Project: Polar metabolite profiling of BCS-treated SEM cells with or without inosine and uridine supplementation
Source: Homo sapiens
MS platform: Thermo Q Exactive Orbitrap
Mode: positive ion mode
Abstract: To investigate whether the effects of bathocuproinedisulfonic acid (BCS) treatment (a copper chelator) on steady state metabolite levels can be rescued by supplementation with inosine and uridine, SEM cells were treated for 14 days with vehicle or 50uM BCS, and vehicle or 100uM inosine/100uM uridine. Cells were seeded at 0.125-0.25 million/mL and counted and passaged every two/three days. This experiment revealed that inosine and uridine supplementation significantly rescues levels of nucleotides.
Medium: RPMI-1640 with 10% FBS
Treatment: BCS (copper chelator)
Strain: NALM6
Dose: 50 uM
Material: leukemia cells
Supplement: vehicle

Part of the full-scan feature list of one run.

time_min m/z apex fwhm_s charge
0.09 338.369 9.6e4 11 -
0.09 163.050 8.5e4 42 -
0.09 156.077 7.8e4 87 -
0.09 356.352 7.2e4 6 -
0.11 469.329 7.7e4 14 -
0.15 254.108 5.2e5 31 -
0.15 475.414 1.1e5 99 -
0.17 85.076 6.9e5 8 -
0.17 252.102 1.0e5 19 -
0.17 265.003 7.0e4 7 -
0.19 752.404 9.6e4 38 -
0.19 434.334 6.8e4 7 -
0.19 434.311 6.7e4 17 -
0.21 287.090 8.2e4 8 -
0.21 154.123 6.9e4 10 -
0.23 255.100 1.2e5 27 -
0.23 223.217 1.0e5 18 -
0.23 141.066 5.6e4 7 -
0.25 384.310 5.7e4 24 -
0.27 271.115 1.6e5 25 -
0.27 175.119 5.6e4 13 -
0.29 184.112 8.7e4 29 -
0.29 167.107 8.5e4 11 -
0.29 165.091 8.2e4 93 -
0.29 125.096 6.7e4 11 -
0.31 154.086 5.3e4 8 -
0.33 152.047 9.4e4 99 -
0.35 156.081 2.3e5 26 -
0.35 380.337 7.8e4 14 -
0.35 316.188 4.5e4 12 -
0.37 680.433 8.8e4 62 -
0.37 154.050 8.5e4 88 -
0.37 195.138 7.3e4 87 -
0.37 576.534 7.1e4 37 -
0.37 686.437 6.9e4 21 -
0.37 409.311 4.5e4 7 -
0.39 156.029 9.2e4 12 -
0.41 432.387 5.5e4 10 -
0.41 322.910 5.4e4 33 -
0.43 145.076 2.2e5 20 -
0.45 274.274 9.0e5 27 1
0.47 246.242 4.0e5 23 -
0.47 153.066 4.5e4 11 -
0.49 330.336 2.4e5 54 -
0.49 173.201 7.2e4 78 -
0.51 137.071 5.7e4 14 -
0.51 319.284 4.3e4 16 -
0.53 218.211 2.4e5 27 -
0.53 170.081 5.0e4 11 -
0.55 550.510 8.1e4 91 -
0.55 184.133 7.7e4 90 -
0.55 144.927 6.0e4 20 -
0.55 75.608 5.3e4 41 -
0.55 156.029 5.3e4 27 -
0.57 358.367 4.7e5 90 -
0.57 247.246 7.6e4 11 -
0.57 796.540 6.2e4 11 -
0.57 175.119 4.7e4 12 -
0.59 367.132 7.7e4 30 -
0.59 331.340 5.6e4 17 -
0.59 374.362 5.6e4 17 -
0.59 221.154 4.7e4 12 -
0.59 442.301 4.5e4 13 -
0.61 263.081 2.1e5 43 -
0.61 537.536 5.4e4 8 -
0.61 227.176 4.6e4 11 -
0.61 154.086 4.6e4 12 -
0.63 648.506 6.3e4 18 -
0.63 283.190 5.5e4 20 -
0.63 171.102 4.4e4 11 -
0.65 72.162 9.5e4 97 -
0.65 261.121 8.0e4 93 -
0.67 648.518 7.8e4 96 -
0.67 147.117 5.5e4 23 -
0.67 211.097 5.0e4 12 -
0.67 297.242 4.7e4 12 -
0.69 359.371 1.3e5 72 -
0.69 290.240 7.0e4 96 -
0.71 237.164 7.4e4 42 -
0.71 621.494 5.9e4 31 -
0.71 326.253 5.9e4 12 -
0.71 784.582 5.4e4 22 -
0.71 110.071 5.1e4 8 -
0.73 98.071 5.7e5 6 -
0.73 103.087 3.7e5 11 -
0.73 647.502 1.0e5 7 -
0.77 253.216 6.0e4 27 -
0.79 230.202 5.4e4 29 -
0.79 294.206 5.1e4 17 -
0.79 167.082 4.7e4 7 -
0.81 179.107 6.0e4 27 -
0.81 184.073 5.0e4 7 -
0.81 718.573 4.6e4 14 -
0.83 139.075 7.1e4 12 -
0.85 110.071 5.5e4 10 -
0.85 169.122 5.4e4 7 -
0.85 162.091 5.2e4 6 -
0.85 229.143 4.4e4 17 -
0.87 295.153 7.3e4 61 -
0.87 686.437 5.8e4 23 -
0.87 285.290 5.5e4 19 -
0.87 294.227 5.1e4 16 -
0.87 308.294 4.6e4 11 -
0.87 168.138 4.4e4 11 -
0.89 71.086 6.1e4 23 -
0.89 151.112 5.6e4 38 -
0.89 243.206 5.6e4 30 -
0.89 141.066 4.9e4 24 -
0.91 119.082 2.0e5 17 -
0.91 237.169 8.4e4 90 -
0.91 619.525 7.8e4 75 -
0.91 163.050 7.3e4 41 -
0.91 358.200 5.3e4 11 -
0.91 198.112 4.8e4 11 -
0.91 476.328 4.6e4 7 -
0.93 377.325 6.2e4 23 -
0.93 90.091 5.8e4 7 -
0.93 117.102 5.7e4 36 -
0.93 228.159 4.7e4 5 -
0.95 380.336 8.0e4 75 -
0.95 648.405 6.6e4 76 -
0.95 439.381 5.7e4 20 -
0.95 537.536 5.0e4 14 -
0.95 185.117 4.4e4 6 -
0.97 191.164 7.0e4 87 -
0.97 249.185 6.0e4 30 -
0.97 733.555 5.8e4 18 -
0.97 136.076 5.3e4 17 -
0.97 152.107 5.0e4 14 -
0.99 577.413 9.0e4 92 -
0.99 476.306 8.9e4 51 -
0.99 89.060 5.9e4 10 -
0.99 212.201 5.3e4 23 -
0.99 328.175 4.9e4 12 -
1.01 299.257 6.9e4 80 -
1.01 386.326 6.2e4 37 -
1.01 170.081 6.1e4 27 -
1.01 160.097 5.1e4 5 -
1.03 619.441 8.0e4 78 -
1.03 254.121 6.5e4 42 -
1.03 392.313 6.1e4 17 -
1.03 186.112 5.5e4 24 -
1.03 255.159 5.0e4 18 -
1.03 813.617 4.9e4 13 -
1.05 432.280 1.1e5 59 -
1.05 343.295 8.3e4 98 -
1.05 133.079 7.5e4 88 -
1.05 354.248 6.4e4 29 -
1.05 298.127 5.6e4 11 -
1.05 343.154 5.6e4 29 -
1.05 354.227 4.6e4 24 -
1.05 815.697 4.4e4 12 -
1.07 344.227 1.4e5 55 -
1.07 211.079 5.2e4 18 -
1.07 194.162 5.1e4 11 -
1.09 565.567 8.6e4 86 -
1.09 173.137 4.4e4 10 -
1.11 520.333 6.1e4 47 -
1.11 751.408 5.3e4 10 -
1.11 419.237 4.4e4 6 -
1.13 230.202 5.3e4 17 -
1.13 237.164 5.2e4 16 -
1.15 319.284 6.5e4 45 -
1.15 647.559 5.6e4 11 -
1.15 140.034 5.5e4 13 -
1.15 147.117 5.5e4 13 -
1.15 212.172 5.2e4 14 -
1.15 415.211 4.9e4 10 -
1.15 527.435 4.6e4 19 -
1.17 651.471 6.7e4 39 -
1.17 437.373 5.6e4 12 -
1.17 177.127 5.5e4 25 -
1.17 194.154 5.3e4 41 -
1.17 744.589 4.6e4 8 -
1.19 154.086 6.4e4 23 -
1.19 683.417 4.9e4 19 -
1.21 98.071 3.8e5 10 -
1.21 256.175 1.4e5 72 -
1.21 224.164 6.5e4 56 -
1.21 137.082 5.9e4 13 -
1.21 229.143 5.9e4 17 -
1.21 403.232 5.5e4 27 -
1.21 81.070 4.9e4 13 -
1.21 165.127 4.7e4 12 -
1.23 278.247 2.6e5 60 1
1.23 172.097 5.9e4 63 -
1.23 133.086 5.4e4 13 -
1.25 326.253 7.8e4 47 -
1.25 285.206 6.2e4 54 -
1.25 253.216 6.1e4 43 -
1.25 127.112 5.9e4 59 -
1.25 648.506 5.7e4 20 -
1.27 254.084 9.0e4 90 -
1.27 489.361 7.1e4 79 -
1.27 214.144 5.6e4 26 -
1.27 769.555 5.6e4 12 -
1.27 93.021 5.2e4 48 -
1.27 158.081 4.8e4 7 -
1.29 484.254 8.9e4 84 -
1.29 225.148 7.2e4 28 -
1.29 222.112 5.6e4 31 -
1.29 110.071 5.6e4 7 -
1.29 284.082 5.2e4 17 -
1.29 436.342 5.1e4 25 -
1.31 794.604 6.0e4 16 -
1.31 312.253 5.8e4 18 -
1.33 283.175 1.0e5 68 -
1.33 169.086 8.5e4 94 -
1.33 302.244 7.2e4 61 -
1.33 398.178 5.7e4 32 -
1.33 169.122 4.6e4 16 -
1.33 244.088 4.5e4 13 -
1.35 272.185 6.8e4 82 -
1.35 306.300 6.4e4 27 -
1.35 98.984 5.4e4 24 -
1.35 374.362 5.3e4 11 -
1.35 656.582 5.3e4 19 -
1.35 164.067 4.9e4 20 -
1.37 388.253 1.4e5 38 -
1.37 413.021 7.1e4 91 -
1.37 260.185 7.0e4 73 -
1.37 367.268 6.2e4 14 -
1.37 179.107 6.1e4 24 -
1.37 185.117 5.2e4 8 -
1.37 392.313 4.6e4 11 -
1.39 844.435 9.0e4 84 -
1.39 548.229 6.1e4 7 -
1.39 439.381 5.8e4 26 -
1.39 338.320 4.4e4 8 -
1.39 213.168 4.1e4 10 -
1.43 103.087 5.6e5 5 -
1.43 119.081 2.7e5 11 -
1.43 126.103 1.1e5 8 -
1.43 124.039 7.7e4 88 -
1.43 343.154 5.8e4 18 -
1.43 125.096 5.6e4 44 -
1.43 744.589 4.5e4 12 -
1.45 194.162 4.4e4 7 -
1.47 468.389 9.5e4 96 -
1.47 658.508 7.7e4 17 -
1.47 211.133 6.6e4 68 -
1.47 169.134 5.1e4 12 -
1.49 384.295 1.2e5 97 -
1.49 152.034 1.0e5 84 -
1.49 216.159 8.8e4 87 -
1.49 522.252 8.2e4 92 -
1.49 152.107 6.6e4 28 -
1.49 370.279 5.9e4 76 -
1.49 147.117 5.3e4 14 -
1.49 774.634 5.1e4 13 -
1.49 252.158 4.7e4 16 -
1.49 227.200 4.7e4 8 -
1.49 680.431 4.4e4 10 -
1.51 87.055 8.5e4 20 -
1.51 239.128 7.9e4 96 -
1.51 240.152 7.2e4 61 -
1.51 251.000 7.0e4 86 -
1.51 186.113 7.0e4 20 -
1.51 358.201 6.8e4 7 -
1.51 415.211 4.7e4 22 -
1.53 195.123 5.8e5 105 -
1.53 167.107 8.4e4 79 -
1.53 200.128 8.1e4 96 -
1.53 384.310 6.8e4 63 -
1.53 298.127 5.8e4 20 -
1.53 377.325 5.8e4 37 -
1.53 751.409 5.3e4 10 -
1.53 277.179 4.8e4 11 -
1.53 90.091 4.8e4 14 -
1.55 438.220 6.3e4 19 -
1.55 437.373 5.8e4 10 -
1.55 440.943 5.6e4 50 -
1.55 815.698 5.3e4 11 -
1.55 245.138 5.3e4 57 -
1.55 255.159 5.2e4 11 -
1.55 354.227 5.2e4 11 -
1.55 338.157 5.1e4 38 -
1.55 191.053 4.9e4 7 -
1.57 328.175 6.3e4 11 -
1.57 306.300 4.7e4 10 -
1.57 168.138 4.4e4 10 -
1.59 621.439 9.4e4 98 -
1.59 241.154 9.2e4 96 -
1.59 291.252 9.0e4 100 -
1.59 112.076 8.3e4 94 -
1.59 154.086 6.6e4 14 -
1.59 114.066 4.7e4 8 -
1.61 158.118 8.8e4 92 -
1.61 336.311 8.7e4 86 -
1.61 162.091 6.3e4 18 -
1.61 243.206 6.3e4 23 -
1.61 257.222 6.2e4 36 -
1.61 215.183 6.1e4 22 -
1.61 98.984 4.9e4 10 -
1.61 158.190 4.9e4 11 -
1.61 133.086 4.9e4 12 -
1.61 165.127 4.9e4 18 -
1.61 651.471 4.6e4 10 -
1.63 280.100 1.2e5 72 -
1.63 328.295 1.2e5 47 -
1.63 193.144 8.4e4 88 -
1.63 88.112 8.1e4 90 -
1.63 247.227 7.0e4 37 -
1.63 270.115 5.9e4 26 -
1.63 89.060 5.6e4 37 -
1.63 141.066 5.0e4 23 -
1.65 142.086 9.7e4 99 -
1.65 445.177 7.6e4 72 -
1.65 141.091 7.4e4 90 -
1.65 512.415 7.2e4 91 -
1.65 200.201 5.3e4 23 -
1.65 127.112 5.1e4 12 -
1.67 368.263 8.5e4 88 -
1.67 139.075 6.1e4 42 -
1.67 213.168 4.9e4 7 -
1.69 156.102 1.1e5 94 -
1.69 244.154 1.0e5 69 -
1.69 297.242 6.5e4 39 -
1.71 267.195 9.1e4 92 -
1.71 188.128 8.4e4 91 -
1.71 130.086 7.5e4 66 -
1.71 393.290 5.5e4 13 -
1.73 533.388 7.6e4 78 -
1.75 642.602 1.3e5 7 -
1.78 385.273 6.8e5 14 -
1.78 387.289 1.8e5 5 -
1.78 219.057 1.8e5 8 -
1.80 577.519 4.4e5 20 1
1.80 884.544 4.1e5 7 -
1.80 605.550 1.9e5 6 -
1.80 599.504 1.8e5 5 -
1.82 638.441 3.1e5 5 -
1.84 833.064 7.3e5 17 -
1.84 802.551 5.7e5 10 -
1.84 644.107 4.6e5 9 -
1.84 852.592 3.5e5 6 -
1.86 906.598 8.3e5 25 -
1.86 846.576 8.2e5 13 2
1.86 811.050 8.2e5 18 -
1.86 902.393 8.0e5 17 1
1.86 876.588 7.5e5 20 2
1.86 691.312 5.8e5 16 -
1.86 619.754 5.6e5 6 -
1.86 861.093 5.3e5 13 -
1.86 744.510 5.1e5 12 2
1.86 658.291 4.8e5 11 -
1.86 649.104 4.6e5 3 -
1.86 758.527 3.8e5 5 -
1.86 658.783 3.5e5 8 -
1.86 605.414 3.3e5 8 -
1.88 720.969 8.1e5 18 -
1.88 885.366 8.0e5 14 1
1.88 840.568 6.8e5 29 -
1.88 794.002 6.6e5 26 -
1.88 717.485 6.1e5 8 -
1.88 339.289 5.9e5 14 -
1.88 612.736 5.8e5 10 -
1.88 662.095 5.2e5 9 -
1.88 783.527 5.2e5 6 2
1.88 518.369 4.2e5 7 -
1.90 764.995 7.9e5 22 -
1.90 813.543 7.8e5 28 -
1.90 795.570 7.5e5 34 -
1.90 868.590 6.7e5 13 2
1.90 824.565 6.7e5 15 2
1.90 767.023 6.3e5 8 -
1.90 676.301 6.1e5 14 -
1.90 625.518 5.9e5 22 -
1.90 673.458 5.6e5 9 -
1.90 583.386 5.6e5 11 -
1.90 639.912 5.3e5 10 -
1.90 90.177 5.2e5 26 -
1.90 836.049 5.1e5 9 -
1.90 891.105 5.0e5 13 -
1.90 858.599 4.8e5 11 -
1.90 883.107 4.5e5 8 -
1.90 601.402 4.4e5 15 -
1.90 896.622 4.4e5 9 -
1.90 629.432 4.2e5 9 -
1.90 913.119 4.2e5 8 -
1.90 880.584 4.1e5 6 -
1.90 760.655 3.9e5 6 -
1.92 779.485 9.3e5 25 -
1.92 917.582 8.8e5 18 -
1.92 645.429 7.8e5 17 -
1.92 865.557 7.7e5 21 -
1.92 669.923 7.2e5 28 -
1.92 778.509 7.2e5 23 -
1.92 754.535 7.0e5 30 -
1.92 827.551 6.9e5 15 2
1.92 816.565 6.4e5 13 2
1.92 739.499 5.9e5 13 -
1.92 531.408 5.8e5 15 -
1.92 598.062 5.7e5 14 -
1.92 568.375 5.4e5 14 3
1.92 898.600 5.2e5 13 -
1.92 885.546 5.0e5 14 -
1.92 920.611 4.6e5 11 2
1.92 860.592 4.5e5 8 -
1.92 839.080 4.3e5 9 -
